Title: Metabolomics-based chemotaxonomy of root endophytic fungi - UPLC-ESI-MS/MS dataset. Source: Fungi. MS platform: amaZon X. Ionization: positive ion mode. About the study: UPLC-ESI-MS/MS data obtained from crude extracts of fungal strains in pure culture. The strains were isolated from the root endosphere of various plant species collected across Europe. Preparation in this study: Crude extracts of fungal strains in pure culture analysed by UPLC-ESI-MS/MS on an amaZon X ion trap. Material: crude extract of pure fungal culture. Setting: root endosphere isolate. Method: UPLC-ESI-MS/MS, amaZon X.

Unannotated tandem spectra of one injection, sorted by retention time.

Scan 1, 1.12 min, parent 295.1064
mz,intensity
109.0529,34
118.0795,24
137.0217,35
145.0530,56
147.0846,27
150.1154,28
173.1157,21
177.0220,28
180.0845,50
182.9956,38
188.9928,47
193.1156,21
211.0459,30
214.9281,21
223.0804,100
228.0221,54
232.1154,21
237.0902,48
239.1457,72
248.1156,28
261.2405,56
271.7874,23
276.2675,41
277.0862,66
277.2703,28
278.2218,89
280.9907,47
292.2406,20

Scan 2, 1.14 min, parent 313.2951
mz,intensity
100.9592,18
118.9909,12
172.1164,16
196.1864,25
197.9593,27
223.1508,36
236.0529,19
239.2391,13
240.0534,22
243.1465,26
249.0442,20
252.9904,20
257.2458,25
260.8030,15
261.1792,27
267.9148,18
268.8658,13
270.0532,23
278.1782,12
282.7195,14
286.9864,66
292.9897,37
295.0178,100
295.2226,12
295.7141,13
296.0576,41
296.2496,61
297.0811,29

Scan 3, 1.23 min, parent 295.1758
mz,intensity
107.1157,37
125.0531,25
135.0774,61
136.1155,26
137.1763,28
139.0843,71
159.9907,24
177.1660,33
190.0797,57
211.1191,58
217.1152,24
221.2295,33
223.1082,47
224.1163,42
233.1781,31
235.9796,26
239.0649,100
240.1663,38
241.2049,24
250.8967,43
253.1256,61
254.0835,37
260.2405,31
275.9031,56
276.0777,56
277.0815,31
278.1943,32
279.2306,67

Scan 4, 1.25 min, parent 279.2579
mz,intensity
109.8965,9
135.0843,6
167.0402,14
175.9905,20
178.0598,8
179.0888,7
180.0309,13
187.0691,5
189.0531,13
195.1156,10
201.0378,19
204.0842,6
204.9481,5
210.0844,16
215.2094,15
219.0891,100
220.0205,21
234.9805,9
236.0266,6
237.8611,8
242.8965,6
243.3029,9
250.2093,11
252.8988,5
257.1783,8
260.0681,39
261.0656,6
262.0489,33

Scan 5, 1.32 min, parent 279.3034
mz,intensity
122.1154,25
123.0527,25
149.0626,32
153.0297,28
161.1886,46
163.0622,57
179.1781,20
189.0219,34
194.0844,37
200.9845,86
204.2397,31
204.7753,25
205.1084,65
217.8657,22
218.8908,77
219.0799,100
233.0598,24
234.9856,18
244.0917,37
251.0219,33
251.8915,18
253.8347,22
255.2949,17
257.0912,37
261.1978,34
262.0228,64
262.1893,30
263.1991,35

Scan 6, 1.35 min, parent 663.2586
mz,intensity
406.0509,6
449.1775,4
495.2310,28
496.2499,6
498.5912,5
499.8690,4
516.7406,5
546.2736,4
551.2292,61
551.3931,9
552.2502,26
601.9827,3
607.2417,100
607.5127,8
608.3346,46
615.9949,3
617.0476,4
624.7094,5
628.4917,3
634.1719,4
634.6630,3
637.9318,3
638.7610,4
645.0812,6
646.2582,7
652.4592,4
653.9609,3
659.8407,3

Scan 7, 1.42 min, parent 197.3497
mz,intensity
141.1154,6
156.1013,100
156.9164,24
166.0840,22
167.9594,50
169.1025,48
170.0845,22
178.1464,56
179.2204,24
180.0195,6

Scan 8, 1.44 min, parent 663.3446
mz,intensity
265.0531,9
336.0875,7
364.7718,4
452.1471,4
495.2254,22
496.2535,6
511.3342,5
548.6156,4
551.2689,78
552.2794,34
565.0228,6
584.8525,5
602.0485,5
607.2495,100
607.5392,6
608.3029,60
609.2218,7
616.6362,4
626.9013,5
631.9280,5
638.6700,5
639.8033,5
640.0224,4
643.7870,6
644.6262,5
645.0641,7
646.1386,8
654.8030,6

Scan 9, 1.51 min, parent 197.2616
mz,intensity
107.1463,27
124.0843,26
135.9580,20
137.0534,25
152.0829,8
154.8037,7
156.0766,100
157.0217,15
165.9484,2
175.9593,29
176.8968,43
177.8071,87
177.9659,28
179.0374,35

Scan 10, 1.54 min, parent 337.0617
mz,intensity
189.0190,82
193.1792,46
199.2093,22
205.1073,84
205.9973,47
230.9840,21
240.0013,23
249.1288,100
253.1473,27
260.9427,22
261.9675,84
263.0025,26
266.8847,80
267.0563,79
268.0473,21
293.9250,30
306.1115,25
307.1714,25
308.2146,25
314.9749,39
316.0566,34
317.1487,30
317.8454,26
318.0617,35
318.9943,30
321.9869,32
335.0597,30
335.3494,29

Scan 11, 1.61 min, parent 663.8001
mz,intensity
334.1020,4
367.3899,4
408.7408,6
495.0309,5
495.2567,10
551.2729,70
552.2363,23
553.1597,6
556.8345,6
575.2725,5
593.1071,5
602.0271,4
607.3229,100
608.3350,35
608.5543,5
609.3185,8
617.1198,7
617.5960,5
627.1784,4
635.2327,4
641.2535,5
644.7775,4
645.3077,5
645.8716,4
646.2188,4
646.8303,5
660.2731,5
662.2974,5

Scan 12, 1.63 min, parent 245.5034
mz,intensity
113.0834,4
120.0829,65
120.8677,9
121.1001,26
127.9840,5
137.9844,13
144.0450,24
157.9872,5
164.9904,18
172.9702,25
181.1467,7
198.7716,7
199.1491,22
200.1151,6
202.2087,8
202.9920,11
203.8874,16
211.0244,3
212.1135,31
216.2093,22
217.1102,100
218.1972,20
221.8536,16
225.9665,11
226.1221,6
226.9335,18
227.2893,33
228.0543,19

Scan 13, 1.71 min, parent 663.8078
mz,intensity
336.0534,5
387.9592,5
495.2307,16
496.2558,5
537.4600,5
551.3016,79
551.6025,7
552.1816,19
552.3564,7
552.7407,5
564.3055,5
564.7642,7
574.6279,6
578.0396,5
599.8967,5
603.8993,6
607.2980,100
608.3529,33
609.2571,7
616.4113,5
617.4192,8
623.0773,7
634.2729,7
642.9595,6
643.9828,6
646.2367,5
653.2675,5
662.2263,9

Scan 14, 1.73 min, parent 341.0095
mz,intensity
200.8342,55
211.0591,55
229.1782,35
233.1153,41
247.2072,35
255.9504,67
264.0218,34
267.0974,32
276.8293,34
284.8969,39
294.9747,77
300.2409,43
304.2518,50
306.0535,32
312.1212,32
314.1286,46
315.1805,65
316.9874,33
317.8477,39
318.8036,33
320.1151,41
321.9789,100
323.0320,41
324.1379,77
327.8609,53
328.2120,58
332.0851,75
339.3895,34

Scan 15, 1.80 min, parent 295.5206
mz,intensity
145.1777,12
154.0644,27
167.1153,14
191.0166,17
192.0660,28
196.0017,12
205.0532,15
207.9297,24
212.1866,18
215.0529,20
217.0321,25
219.1006,55
220.0468,27
225.9799,100
227.9608,18
237.0595,28
239.1378,14
240.0532,18
251.1156,12
252.0909,14
259.2399,16
261.1857,17
267.0489,28
267.9895,24
270.9277,19
275.9752,12
277.1116,37
278.1848,60

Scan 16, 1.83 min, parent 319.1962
mz,intensity
156.9594,11
159.9906,6
181.0347,10
211.0971,48
223.1160,7
227.0219,14
232.0373,5
233.9027,14
235.1442,7
237.0217,6
240.9526,20
241.9590,7
247.0410,23
256.2407,7
257.0845,6
258.9593,7
261.1835,6
261.9301,11
265.1072,8
273.9662,10
283.0978,50
290.0274,6
291.9578,7
294.7463,26
300.1312,14
301.0587,100
301.9282,16
302.1981,10

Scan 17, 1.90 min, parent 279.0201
mz,intensity
120.9992,52
125.1467,28
139.1158,21
149.1489,17
162.9902,11
166.9838,25
180.0332,31
190.8972,16
191.9595,15
201.0331,25
208.8347,34
213.0049,25
213.9590,12
218.9675,57
234.0838,16
234.9633,22
235.9911,16
258.7801,30
259.1117,100
259.8414,11
260.1134,29
261.0633,84
262.0531,13
262.9422,17
263.2601,20
267.9283,12
270.0847,14
276.8031,16

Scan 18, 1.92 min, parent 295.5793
mz,intensity
120.1313,11
137.0830,11
149.0217,9
178.9683,9
182.9594,8
192.0220,11
192.8966,8
206.8966,11
207.9672,30
219.1080,10
220.0607,17
224.0466,13
225.0609,23
225.9522,100
227.8569,12
229.9595,12
231.1465,11
232.1053,11
234.9281,8
249.0530,9
251.8359,12
253.1407,16
265.8031,10
276.0844,12
277.1095,36
277.8509,9
278.2391,18
283.0053,13

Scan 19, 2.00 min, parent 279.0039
mz,intensity
109.0809,24
137.1316,18
138.1468,32
150.0217,24
152.1910,33
161.2093,19
180.0304,36
184.0230,18
201.2564,21
204.0528,22
204.9570,25
207.1464,36
214.0762,23
215.9649,29
219.0730,100
233.9854,20
235.0554,17
243.1514,34
250.1158,18
250.9292,46
252.8643,27
255.8033,19
259.0474,47
260.0370,68
260.8993,30
261.1872,28
261.9099,34
263.8426,49

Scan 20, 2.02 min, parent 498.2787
mz,intensity
181.0842,38
334.1699,38
335.0992,94
336.1567,100
337.1442,65
338.1863,68
343.9437,71
382.9094,50
383.9102,53
391.0225,41
400.9472,77
408.8618,52
409.9056,55
415.3291,47
426.9968,47
427.8345,49
440.1678,43
451.8245,44
453.0969,53
453.8018,40
469.1365,42
470.1797,82
471.2625,89
472.1002,67
475.4258,51
476.3895,45
481.2397,56
483.3259,51

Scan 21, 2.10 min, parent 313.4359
mz,intensity
101.1016,16
131.0844,28
138.1467,19
140.9969,20
162.0528,27
163.9280,16
170.1468,28
216.0041,26
225.2095,21
226.9472,53
227.9606,20
240.0845,19
251.0530,20
255.9388,20
256.1219,15
257.0234,16
265.8969,15
267.7405,19
276.0530,21
277.1483,51
279.1468,14
282.9006,18
283.3334,38
286.2287,18
289.2719,13
294.1777,21
295.1324,100
297.0217,25

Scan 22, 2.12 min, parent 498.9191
mz,intensity
233.9927,30
259.0230,29
333.8438,30
335.1286,45
336.0437,100
337.2047,25
338.2070,70
369.0847,26
378.4609,25
387.1037,28
388.7080,25
401.9930,53
419.0110,28
440.1980,31
452.2108,41
453.1917,24
453.9361,52
462.0491,52
463.5574,31
469.1460,38
470.3104,35
471.2709,28
471.9406,43
472.2216,52
473.0830,34
479.2653,33
489.2122,37
493.3989,28

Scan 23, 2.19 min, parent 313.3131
mz,intensity
109.0636,11
127.1158,12
180.1807,15
187.8968,9
194.0575,14
210.9594,18
223.9902,11
224.9909,10
226.0529,10
254.9713,14
255.8659,34
257.2459,12
258.8341,9
268.1824,11
269.8022,30
272.9594,16
277.3344,10
282.9282,14
283.7191,12
283.8700,10
286.0080,25
289.8909,15
290.9281,13
293.9576,30
295.1402,100
296.0159,12
296.3236,23
304.1744,15

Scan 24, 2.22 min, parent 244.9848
mz,intensity
120.1414,100
123.0527,25
131.1362,24
144.1407,29
150.0519,9
157.0822,12
162.9570,5
173.0185,28
174.0840,4
181.1126,10
182.9908,12
186.0210,15
189.0130,12
197.0218,17
197.9594,12
200.0210,12
201.1454,7
208.0126,8
211.0532,19
213.8323,10
215.1570,25
217.0472,92
221.9264,7
225.1591,66
226.1156,19
227.0832,6
227.9572,10
228.2226,16

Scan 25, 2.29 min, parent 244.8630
mz,intensity
113.0532,13
119.1269,15
120.0879,41
123.1460,13
133.1100,15
138.1411,20
149.1617,33
152.8652,14
157.8965,25
159.1609,59
183.0854,24
184.9905,34
186.2027,100
188.9597,10
190.8963,18
196.9514,7
199.1472,20
199.9595,25
200.9599,19
203.9307,10
204.8054,23
214.9630,7
215.1472,32
217.1114,88
220.0219,22
224.8700,21
225.8571,25
226.9281,21

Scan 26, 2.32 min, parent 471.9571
mz,intensity
234.0223,58
252.1164,13
261.9282,18
262.8427,14
268.0480,19
275.0031,26
281.8881,26
285.8392,21
308.1442,26
310.0736,42
311.0749,18
324.9600,16
338.0659,29
340.0806,13
359.1514,38
393.8311,18
400.0807,21
409.0918,22
424.8032,14
426.0811,19
438.8663,14
443.2851,33
444.2245,100
444.9961,14
445.2043,23
451.9895,15
454.1571,20
456.3967,24

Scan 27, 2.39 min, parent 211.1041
mz,intensity
166.0842,43
170.0938,1
181.1186,12
183.1381,81
187.8011,18
191.0445,100
191.9140,89
193.8795,30
194.0972,10
196.0516,10

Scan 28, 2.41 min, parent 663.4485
mz,intensity
334.1728,8
335.1292,6
409.0842,4
473.9747,7
495.2589,11
496.1821,6
550.9160,4
551.2662,67
551.4684,14
551.6406,10
552.2736,24
578.3043,5
583.8343,5
590.1196,5
593.3982,6
595.9634,5
596.3054,6
606.6780,5
607.2957,100
608.2783,35
618.4663,4
618.8105,8
633.8032,5
634.1258,4
639.3727,6
647.0679,5
650.4937,4
654.7723,8

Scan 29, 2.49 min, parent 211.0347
mz,intensity
134.9902,11
138.9907,10
142.0523,12
163.9259,12
179.0410,47
183.0761,38
191.1695,61
191.9846,100
194.2092,56
195.0179,7

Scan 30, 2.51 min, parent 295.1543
mz,intensity
152.9391,42
166.9349,33
169.0841,40
181.0531,71
193.0218,65
211.2404,34
220.9175,35
223.0542,36
223.2780,32
225.9237,44
236.8973,56
239.1220,97
247.9281,36
248.8657,44
252.1743,32
253.1334,50
260.0221,34
260.9279,30
267.3314,62
274.0408,35
275.1508,38
276.1340,37
277.1239,80
277.2949,55
277.9486,31
278.2132,45
279.1571,100
293.2822,34

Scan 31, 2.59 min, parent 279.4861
mz,intensity
132.0844,25
133.9901,25
144.0217,23
154.1469,25
163.0842,54
165.1429,30
167.9594,46
180.0248,80
180.9906,45
201.0219,23
205.1171,52
214.0218,32
215.0093,51
219.0749,64
224.7802,23
226.1153,27
230.0854,36
234.1097,39
235.0077,100
236.9284,49
244.0219,38
251.8898,23
259.2647,47
261.1484,31
262.1789,51
262.8247,28
263.2430,68
263.9282,25

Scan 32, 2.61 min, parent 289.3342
mz,intensity
134.1335,14
158.9908,11
194.0530,11
208.9902,7
211.0458,48
211.2042,8
216.0806,12
223.0626,14
225.0841,10
227.0260,13
230.1156,10
234.9977,10
239.9749,20
242.0629,15
243.2094,8
247.1779,7
247.9659,14
252.8974,13
258.1308,16
261.0459,8
261.2758,12
261.8598,7
265.8971,17
270.0083,18
271.0588,100
272.1341,16
272.7720,11
275.8893,8

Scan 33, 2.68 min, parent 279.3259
mz,intensity
113.0845,52
114.0844,29
132.0843,89
142.9278,19
147.1125,85
149.1745,73
163.1391,42
166.9903,100
200.8398,25
205.0968,61
218.9304,53
219.1346,50
219.9521,79
220.8911,29
224.9106,26
231.8659,20
235.1778,67
236.1608,44
243.0642,67
245.1201,30
250.8161,45
255.7406,29
257.7406,41
261.0864,22
262.1591,51
262.7095,51
263.1781,34
276.8350,51

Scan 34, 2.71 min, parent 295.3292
mz,intensity
127.0843,12
134.9905,22
149.0532,28
151.0526,18
163.1115,15
218.9909,19
223.1018,94
230.9281,15
233.9910,13
239.1246,63
245.7656,31
247.9991,13
248.8615,25
250.2406,12
253.0847,44
253.7717,58
254.1399,34
267.2564,35
272.0770,18
276.0723,34
276.7744,13
277.0378,100
278.0066,15
278.2089,28
279.1155,16
279.8035,20
285.2717,24
290.3350,15

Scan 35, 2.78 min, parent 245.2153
mz,intensity
120.1340,65
125.0842,16
131.0209,7
135.0217,29
138.1156,27
139.1353,9
150.0489,34
159.1184,17
170.1468,20
172.9633,19
175.0202,8
177.2290,13
186.1786,17
189.0197,8
198.0840,16
199.9275,17
203.0001,37
203.9141,93
217.1010,100
218.0220,45
224.9597,15
226.0308,30
226.8036,10
227.1689,29
227.7718,7
228.2012,30
231.9298,23
232.9282,14

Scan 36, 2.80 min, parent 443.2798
mz,intensity
135.9905,18
194.0534,12
199.0333,12
200.1017,11
228.0962,46
245.0734,100
267.8155,12
272.9282,18
282.0880,22
284.9288,17
312.0794,14
321.2405,14
341.9592,11
353.9862,11
369.0282,13
397.8700,20
399.1061,15
399.9987,13
400.1979,13
413.9606,16
414.2103,17
415.1016,17
415.9927,18
416.5004,14
416.9136,24
423.9670,13
425.0706,44
428.8969,11

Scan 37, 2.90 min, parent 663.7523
mz,intensity
419.0881,11
454.9507,10
474.0971,13
495.2009,23
497.0136,10
526.0557,9
551.1908,58
552.1951,42
553.1997,14
565.8969,13
601.0220,11
602.0894,13
607.2424,100
607.4566,39
608.2462,42
609.2959,15
616.8083,27
617.2640,11
628.0493,9
634.0435,9
640.9900,12
644.2130,33
645.0703,24
646.2719,19
647.0662,17
653.0272,11
653.5757,12
658.4609,10

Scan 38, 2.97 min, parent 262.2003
mz,intensity
120.0781,11
129.9744,8
136.0928,9
142.0211,9
157.8906,62
158.9956,10
176.0027,40
187.9613,15
189.9117,20
193.9614,12
194.8966,7
203.9120,57
207.9594,9
217.9182,71
218.8060,7
219.2098,7
220.8344,16
221.8501,25
222.1635,23
231.9135,13
233.0755,9
233.9592,100
234.9497,63
239.0321,7
243.9875,18
244.3076,7
245.0332,18
246.0220,7

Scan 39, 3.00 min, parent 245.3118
mz,intensity
120.1568,100
120.9594,36
129.1162,8
131.0538,6
155.9599,12
163.2087,10
169.9275,13
180.9947,7
182.0217,14
184.9593,14
186.8944,23
191.0844,29
198.2410,15
202.9892,8
203.9593,8
207.9902,13
214.0104,43
217.1988,70
218.0744,10
219.1219,32
221.9346,41
223.0845,13
223.8655,7
226.1541,22
227.0527,10
227.9981,10
230.0528,18
234.9259,5

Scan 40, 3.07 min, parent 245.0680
mz,intensity
120.1350,100
121.0861,19
131.1469,28
139.0845,29
144.0075,45
159.0844,14
165.0488,43
172.1051,42
173.0529,49
175.0840,25
184.1468,17
185.1723,32
185.9907,41
202.9271,41
206.9303,25
213.9595,48
214.1598,39
215.2091,25
216.0641,30
217.1027,95
223.1208,19
224.8032,43
225.1584,34
226.0429,51
226.9915,25
228.0871,61
229.0844,21
235.7432,28

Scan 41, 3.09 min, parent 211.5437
mz,intensity
114.1372,28
138.1781,30
153.0523,15
167.0175,6
170.2037,5
175.1146,8
182.1206,100
183.0828,8
191.8967,15
193.9249,70
195.0479,4

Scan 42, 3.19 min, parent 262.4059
mz,intensity
135.9306,9
157.1781,12
157.9740,88
161.0843,12
169.8809,11
171.9236,11
175.9114,70
186.8667,11
189.8073,19
190.0227,15
190.9282,9
193.7812,15
194.9545,10
200.2407,8
202.8658,8
203.9304,100
204.9044,16
217.9304,87
218.9001,10
221.9480,23
223.8264,15
233.0074,20
233.9741,86
234.9733,95
235.8990,14
240.2845,8
243.9625,9
245.0925,9

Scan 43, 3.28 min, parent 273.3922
mz,intensity
121.1465,5
144.0442,22
172.1260,21
173.8346,4
195.0305,19
200.8808,7
201.1294,5
202.0217,5
209.0886,5
210.9620,22
211.9961,5
218.9781,5
225.1469,4
226.8023,4
230.1437,7
237.0472,15
238.0187,6
242.0426,9
244.0599,5
244.9905,9
246.0713,16
246.9599,5
247.1774,5
251.0234,4
255.0549,100
255.3190,9
256.0789,29
266.0841,4

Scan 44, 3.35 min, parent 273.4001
mz,intensity
139.0524,14
144.0493,100
161.0664,21
169.1780,19
177.0219,18
192.9904,7
196.0780,29
197.2098,12
197.8967,11
209.1154,11
211.0221,15
212.0708,7
216.0214,13
226.0854,33
226.7709,10
230.9689,17
231.8969,15
235.9278,7
244.2396,6
246.1277,12
247.1239,13
250.9287,7
251.7718,13
253.9786,37
255.0577,100
256.1107,75
259.1466,12
271.1157,29

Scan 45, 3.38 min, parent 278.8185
mz,intensity
135.1468,4
136.1009,68
136.9676,5
171.1013,12
172.0881,6
199.0288,4
200.9282,8
204.0291,5
210.9594,5
219.0147,15
222.9281,5
230.1468,6
232.1099,20
233.0798,34
234.9352,10
236.0238,6
240.9908,5
248.0533,5
249.1096,100
250.0316,22
252.1846,5
259.1591,10
260.1413,4
260.7868,7
261.1332,12
262.0479,14
264.8657,4
270.8658,5

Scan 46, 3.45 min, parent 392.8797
mz,intensity
123.0966,26
137.1315,2
149.0374,5
163.1716,2
187.1684,3
191.1300,3
204.0658,4
216.0539,34
217.0956,6
233.1525,2
261.8760,2
268.1417,4
269.2155,2
300.0740,100
301.0889,13
318.0495,2
333.0663,11
343.0651,11
348.1144,4
361.0786,16
362.0707,5
366.0393,3
369.4039,2
373.0621,3
374.1524,10
374.7173,2
375.1027,35
376.1196,7

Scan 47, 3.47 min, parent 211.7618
mz,intensity
139.1149,15
149.1783,26
151.1418,41
155.0907,25
167.2018,5
170.0947,33
174.9897,8
180.0531,19
182.1249,23
183.0847,100
184.1462,17
191.9284,20
193.0289,79
193.9943,100

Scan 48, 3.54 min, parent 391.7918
mz,intensity
121.1092,4
123.1015,100
124.1013,8
125.1685,3
131.1130,5
133.1787,4
145.1371,8
147.1655,6
149.0725,7
157.0363,3
159.1228,11
161.1120,3
163.0765,3
167.1074,3
171.0940,3
173.1349,7
175.1221,4
182.0431,3
187.0910,7
191.0739,4
205.1385,4
215.1413,8
233.0657,5
251.1277,10
269.1453,4
300.0882,7
374.1479,11
375.1155,8

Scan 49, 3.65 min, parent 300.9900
mz,intensity
144.1348,1
176.1114,2
190.0529,3
268.9459,1
281.0607,2
282.1252,10
283.0513,100
284.0553,12
284.1786,2

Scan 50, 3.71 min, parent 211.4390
mz,intensity
104.8972,16
113.0716,13
138.0713,18
139.1140,4
145.9289,20
154.9789,12
156.9225,3
167.1969,25
179.0612,11
179.9894,3
182.0219,30
183.1006,100
184.0516,9
185.0212,5
193.0622,16
194.1146,3

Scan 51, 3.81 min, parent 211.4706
mz,intensity
137.1465,4
140.1392,12
149.9281,14
151.0843,17
154.1470,13
163.9902,12
165.1106,2
167.0519,5
168.0509,3
170.0530,11
179.1155,11
180.1155,11
182.0351,20
183.2073,100
187.0845,10
192.0853,21
193.1324,20
193.8644,5
